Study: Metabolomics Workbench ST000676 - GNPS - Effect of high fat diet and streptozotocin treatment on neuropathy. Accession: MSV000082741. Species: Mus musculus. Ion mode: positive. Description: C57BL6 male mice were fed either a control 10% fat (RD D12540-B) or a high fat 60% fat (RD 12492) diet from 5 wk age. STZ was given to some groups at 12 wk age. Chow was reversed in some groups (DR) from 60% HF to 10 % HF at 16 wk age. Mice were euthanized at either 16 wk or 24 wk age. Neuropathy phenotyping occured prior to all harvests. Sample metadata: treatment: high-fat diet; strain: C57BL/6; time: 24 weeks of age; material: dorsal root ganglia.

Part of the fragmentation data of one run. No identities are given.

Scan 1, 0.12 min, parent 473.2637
#ProductMz,Abundance
59.063,14
195.067,1
219.086,1
256.973,1
301.141,4
305.120,2
305.142,1
306.946,1
308.878,1
308.961,1
311.031,1
314.918,1
322.937,1
324.991,1
348.906,1
361.190,5
410.926,1
412.914,2
413.073,1
413.169,1
413.257,1
417.227,1
417.266,3
438.308,1
438.361,2
455.185,1
456.277,1
456.302,1
456.352,3
471.746,1
473.265,100

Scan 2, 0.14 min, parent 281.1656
#ProductMz,Abundance
121.026,3
122.032,5
123.033,3
149.023,54
150.026,74
151.027,100
205.085,5
206.089,9
207.091,17
281.163,31

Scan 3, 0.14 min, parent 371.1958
#ProductMz,Abundance
57.071,2
59.062,91
101.058,5
111.044,8
128.950,7
129.050,17
147.061,7
164.960,3
197.104,3
241.180,2
250.996,3
259.185,2
266.988,4
267.129,2
268.984,12
311.019,7
329.908,2
353.266,4
354.205,4
354.371,15
371.197,100

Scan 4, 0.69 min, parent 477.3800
#ProductMz,Abundance
59.063,3
102.128,20
301.136,1
372.935,2
403.196,1
460.263,1
460.286,4
477.379,100

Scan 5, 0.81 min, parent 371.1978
#ProductMz,Abundance
59.063,71
88.111,3
101.059,3
111.047,4
128.951,2
129.055,9
147.065,3
197.099,2
213.057,2
241.173,2
241.179,2
259.188,7
266.989,2
268.270,2
268.976,4
268.988,3
285.175,2
293.018,2
310.897,2
310.972,3
311.043,6
312.346,3
353.277,3
354.336,6
354.352,4
354.385,3
371.198,100

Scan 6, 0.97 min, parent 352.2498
#ProductMz,Abundance
59.063,4
74.098,94
84.083,4
88.116,2
127.088,3
128.954,2
173.093,2
195.129,6
209.094,3
223.110,3
232.924,4
250.199,3
251.147,2
269.121,3
269.145,4
269.166,5
279.096,8
292.148,2
310.206,6
311.033,3
317.139,4
317.200,3
317.218,3
317.265,3
335.217,4
335.255,2
335.287,10
352.249,100

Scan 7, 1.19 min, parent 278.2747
#ProductMz,Abundance
98.975,12
121.029,3
149.023,100
158.012,27
158.998,2
205.085,26
218.036,3
218.070,3
243.124,3
261.242,4

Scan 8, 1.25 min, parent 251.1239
#ProductMz,Abundance
59.052,7
77.037,3
93.067,2
102.127,3
113.946,3
117.095,3
121.030,13
149.023,100
149.060,4
152.064,2
153.069,3
168.112,3
177.055,19
205.085,8
205.120,3
209.138,3
216.129,3
233.114,6
233.153,7
233.172,2

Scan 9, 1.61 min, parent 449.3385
#ProductMz,Abundance
59.063,31
88.113,4
171.147,2
301.152,2
367.244,1
368.338,1
368.353,1
389.005,3
389.340,1
449.336,100

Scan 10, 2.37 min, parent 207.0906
#ProductMz,Abundance
57.072,9
59.058,21
67.054,5
77.039,3
91.054,6
105.031,19
113.956,13
124.071,46
147.017,4
148.105,19
149.027,19
149.103,8
150.022,44
151.029,100
165.961,4
166.002,4
189.168,26
190.112,27
207.089,36

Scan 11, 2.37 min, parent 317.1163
#ProductMz,Abundance
59.065,3
98.975,4
128.956,2
136.076,1
146.078,1
154.933,2
190.911,1
196.917,1
196.944,3
196.957,1
197.077,5
214.951,3
233.148,1
234.077,1
234.138,1
239.111,2
251.096,1
254.143,1
256.896,3
256.966,39
257.000,2
257.146,3
257.165,1
258.249,1
259.022,1
264.173,1
271.117,2
275.160,1
275.981,1
276.071,5
282.219,1
282.249,4
298.897,3
300.150,2
300.269,3
317.116,100

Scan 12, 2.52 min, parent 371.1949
#ProductMz,Abundance
59.063,63
88.113,5
101.061,4
111.043,5
128.950,3
129.053,9
147.064,4
166.952,2
235.043,2
241.178,3
250.939,2
250.997,3
251.019,2
253.119,2
255.124,2
259.190,6
266.951,3
268.261,4
268.970,2
268.983,5
292.872,2
310.913,2
311.013,3
311.032,4
312.159,4
326.920,2
353.269,2
353.304,4
353.326,3
354.177,3
354.293,3
354.336,2
354.374,9
355.213,3
356.217,3
371.197,100

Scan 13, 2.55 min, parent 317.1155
#ProductMz,Abundance
59.063,3
88.111,2
98.976,4
128.950,1
151.044,1
196.921,1
196.940,2
196.970,1
197.084,2
197.103,2
198.954,1
212.125,1
212.897,1
213.061,1
214.952,3
234.081,1
246.228,1
256.939,1
256.964,41
257.014,2
264.202,1
264.229,1
275.154,1
276.067,2
280.869,3
282.247,1
282.260,1
298.910,1
299.190,2
300.138,2
300.164,1
300.219,1
300.243,1
300.255,2
300.274,1
317.115,100

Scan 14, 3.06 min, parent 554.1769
#ProductMz,Abundance
207.032,9
223.063,23
267.000,15
281.051,17
297.082,5
341.015,4
355.070,60
371.101,100
445.118,2
494.237,3
519.139,5
537.148,10
554.178,34

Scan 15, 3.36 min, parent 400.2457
#ProductMz,Abundance
59.064,3
88.113,100
157.095,2
175.018,9
257.966,3
311.298,17
314.823,2
340.259,2
340.350,4
355.885,3
365.312,2
365.339,4
382.319,7
383.197,5
383.274,4
383.295,3
383.314,3
383.352,5
400.250,79

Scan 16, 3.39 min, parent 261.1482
#ProductMz,Abundance
54.989,8
59.062,4
71.052,3
82.998,3
98.975,100
99.042,3
99.976,16
99.985,6
118.083,3
124.114,4
139.999,17
141.002,18
141.043,9
158.996,35
159.033,19
159.999,23
160.031,11
160.042,5
169.083,4
177.072,7
178.100,5
184.100,2
200.066,5
200.937,4
201.024,2
201.062,30
202.917,2
219.089,9
220.060,12
220.097,3
226.178,5
242.991,5
243.128,7
243.199,7
244.127,4
244.141,3

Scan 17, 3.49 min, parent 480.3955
#ProductMz,Abundance
88.113,56
89.073,1
89.117,21
90.093,2
90.119,2
149.023,1
167.992,19
207.029,1
281.059,2
372.977,1
385.012,1
391.286,1
439.317,2
445.255,2
445.367,2
462.249,11
463.393,7
480.396,100

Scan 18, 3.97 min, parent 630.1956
#ProductMz,Abundance
223.065,15
224.068,9
225.055,7
266.998,9
268.996,6
281.054,15
282.053,13
283.050,6
297.088,4
299.077,5
341.018,8
343.017,8
343.036,4
355.068,29
356.069,21
357.070,47
371.086,9
371.107,25
371.131,4
372.100,33
373.099,76
431.077,7
431.096,7
445.126,5
446.111,5
447.104,7
447.126,21
507.991,4
567.866,6
570.119,6
579.091,6
595.145,4
595.178,5
595.440,3
613.182,5
630.194,100

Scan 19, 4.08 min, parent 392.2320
#ProductMz,Abundance
57.072,2
71.087,3
113.133,3
149.023,100
150.026,50
167.033,14
168.037,7
262.152,3
279.160,5
280.162,9

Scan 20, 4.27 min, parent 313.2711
#ProductMz,Abundance
91.055,80
149.023,100
205.085,32
239.070,5
296.224,2
313.274,7

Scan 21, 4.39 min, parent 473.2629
#ProductMz,Abundance
59.063,11
88.113,3
102.127,2
195.067,2
301.141,5
305.135,2
352.894,2
352.924,2
353.027,2
361.192,6
410.973,2
412.951,2
413.037,2
413.264,83
414.269,12
415.278,7
415.306,3
417.255,2
456.366,4
473.263,100

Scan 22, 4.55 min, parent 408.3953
#ProductMz,Abundance
71.087,3
113.133,4
149.023,100
167.033,16
261.148,4
279.159,13
391.283,76
408.391,4

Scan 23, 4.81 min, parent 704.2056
#ProductMz,Abundance
73.049,1
184.075,1
207.031,1
209.030,1
223.062,4
224.060,1
225.055,1
266.998,4
268.004,1
268.994,1
281.050,3
282.052,2
283.047,3
297.080,3
299.084,3
317.091,1
341.018,5
342.023,2
343.017,5
355.069,11
356.069,7
357.069,14
371.102,12
372.101,8
373.101,14
429.086,7
430.091,5
431.087,14
445.118,7
446.113,4
446.132,2
447.119,13
465.127,1
669.179,9
687.167,2
704.214,100

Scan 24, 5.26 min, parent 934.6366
#ProductMz,Abundance
415.175,3
471.237,4
527.301,8
563.228,2
581.238,5
583.363,2
619.290,3
637.301,7
639.426,2
675.351,4
693.364,11
731.416,7
749.427,18
787.479,2
805.490,6
843.537,1
861.553,2
899.609,1
917.613,1
934.640,100

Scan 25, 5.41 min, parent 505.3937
#ProductMz,Abundance
59.063,14
88.111,1
115.090,1
149.022,1
301.138,1
445.214,1
470.351,1
488.335,1
496.870,2
503.783,1
505.397,100

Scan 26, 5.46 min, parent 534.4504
#ProductMz,Abundance
88.113,31
102.131,2
129.057,4
143.123,3
143.156,2
144.110,2
149.053,2
185.153,5
219.090,3
229.148,2
239.136,3
251.048,8
256.300,3
307.095,2
307.115,6
325.316,3
335.238,3
363.169,32
369.342,3
397.037,10
411.090,3
419.233,18
427.085,7
439.131,14
451.231,3
457.273,5
474.039,2
475.295,35
499.221,2
499.359,6
499.418,2
517.233,5
517.263,3
517.341,57
517.384,5
534.453,100

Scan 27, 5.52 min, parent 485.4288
#ProductMz,Abundance
59.063,24
256.264,1
425.325,1
468.363,1
468.384,1
468.402,2
485.431,100

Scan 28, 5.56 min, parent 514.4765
#ProductMz,Abundance
59.062,2
85.106,1
88.075,1
88.113,51
113.060,6
115.037,3
124.077,2
125.017,2
125.026,1
183.177,2
199.101,2
219.177,6
227.090,5
227.126,1
235.107,2
236.150,1
247.125,4
247.143,2
351.133,3
413.250,5
413.272,19
435.390,4
437.392,2
441.318,5
456.355,2
479.345,8
479.386,11
479.436,3
497.292,5
497.379,2
497.402,2
497.423,4
497.457,3
514.482,100

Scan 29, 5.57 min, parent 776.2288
#ProductMz,Abundance
207.038,1
223.064,3
267.001,4
281.053,10
297.084,3
341.018,11
355.068,22
371.101,20
389.110,1
415.046,4
429.077,2
429.092,8
445.127,15
498.410,2
503.099,6
503.127,4
508.281,1
519.141,5
591.527,3
591.554,2
591.564,1
593.165,1
603.541,1
661.604,4
661.646,2
716.444,1
716.477,2
741.176,2
741.200,10
759.562,1
776.230,100

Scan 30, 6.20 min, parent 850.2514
#ProductMz,Abundance
147.065,1
211.138,1
221.082,2
223.067,3
267.000,4
281.053,8
297.083,2
324.986,1
341.018,8
353.949,1
355.073,28
369.119,1
371.102,23
371.142,1
415.034,2
429.090,14
445.114,14
445.159,1
503.102,5
503.121,2
519.139,3
566.226,2
577.125,2
577.160,1
679.490,1
745.472,1
763.447,3
788.289,1
789.360,1
814.444,1
815.130,1
815.222,12
820.580,1
847.523,1
850.250,100

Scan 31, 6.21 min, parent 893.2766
#ProductMz,Abundance
59.063,5
503.370,2
503.396,4
550.229,1
815.159,2
824.322,1
831.592,1
832.149,1
833.027,2
857.512,2
889.081,2
893.281,100

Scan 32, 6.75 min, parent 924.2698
#ProductMz,Abundance
221.083,1
223.062,1
267.000,2
281.052,4
297.084,2
326.963,1
341.017,7
355.070,20
371.100,20
415.031,1
429.089,15
445.119,12
503.110,2
519.132,2
519.158,1
577.124,1
651.153,1
667.163,1
782.558,1
792.648,1
810.693,1
889.235,11
890.619,1
890.649,1
924.271,100

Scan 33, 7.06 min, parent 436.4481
#ProductMz,Abundance
88.112,1
113.056,1
113.133,2
149.023,26
167.033,4
217.051,2
261.044,5
261.145,1
261.157,1
275.162,1
279.157,5
353.219,3
354.370,28
376.282,1
377.129,11
391.285,31
395.097,2
401.299,1
401.325,1
401.347,1
408.423,1
419.316,6
419.354,1
436.452,100

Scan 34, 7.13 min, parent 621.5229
#ProductMz,Abundance
59.063,8
290.210,1
334.204,1
413.270,1
526.215,3
538.258,1
556.264,2
586.332,1
604.436,1
604.492,11
621.523,100

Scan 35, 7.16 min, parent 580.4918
#ProductMz,Abundance
181.050,8
209.115,2
237.112,3
293.173,4
301.140,97
302.144,100
451.340,14
507.409,3
517.461,5
545.460,3
563.466,18
580.489,14

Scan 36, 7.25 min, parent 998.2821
#ProductMz,Abundance
221.089,2
223.062,1
266.996,2
281.049,4
297.085,1
341.017,5
353.945,1
355.069,12
369.134,1
371.102,11
415.034,1
429.087,12
445.123,10
503.087,1
503.113,5
519.138,1
741.206,1
916.491,1
920.405,1
938.084,1
954.528,3
962.612,1
963.263,8
968.251,3
998.292,100

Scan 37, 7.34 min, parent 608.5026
#ProductMz,Abundance
59.063,33
88.112,4
89.060,5
91.053,4
133.085,13
149.025,17
205.085,15
283.259,5
310.302,3
311.251,15
313.144,38
330.174,5
330.189,5
413.274,12
496.270,12
552.326,17
573.478,23
573.511,5
591.355,100
591.488,7

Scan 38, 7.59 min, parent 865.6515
#ProductMz,Abundance
88.115,2
201.156,3
202.134,1
202.154,2
203.032,3
203.121,4
203.154,1
203.165,1
222.188,2
304.263,7
581.194,3
663.447,2
663.480,2
685.438,22
686.436,2
687.433,1
690.645,1
701.404,3
741.728,2
745.441,25
746.448,3
761.401,2
761.442,4
761.475,2
763.470,1
778.557,52
783.553,2
805.397,2
805.494,12
805.598,3
806.624,1
821.469,1
829.414,5
847.398,3
848.684,1
865.652,100

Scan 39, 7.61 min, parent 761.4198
#ProductMz,Abundance
58.067,1
97.076,4
98.076,1
99.092,9
184.072,14
185.078,2
685.431,8
685.461,3
701.419,1
761.419,100

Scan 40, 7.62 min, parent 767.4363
#ProductMz,Abundance
102.129,6
103.131,3
609.375,4
664.452,2
665.468,2
666.450,2
685.434,100
767.438,50
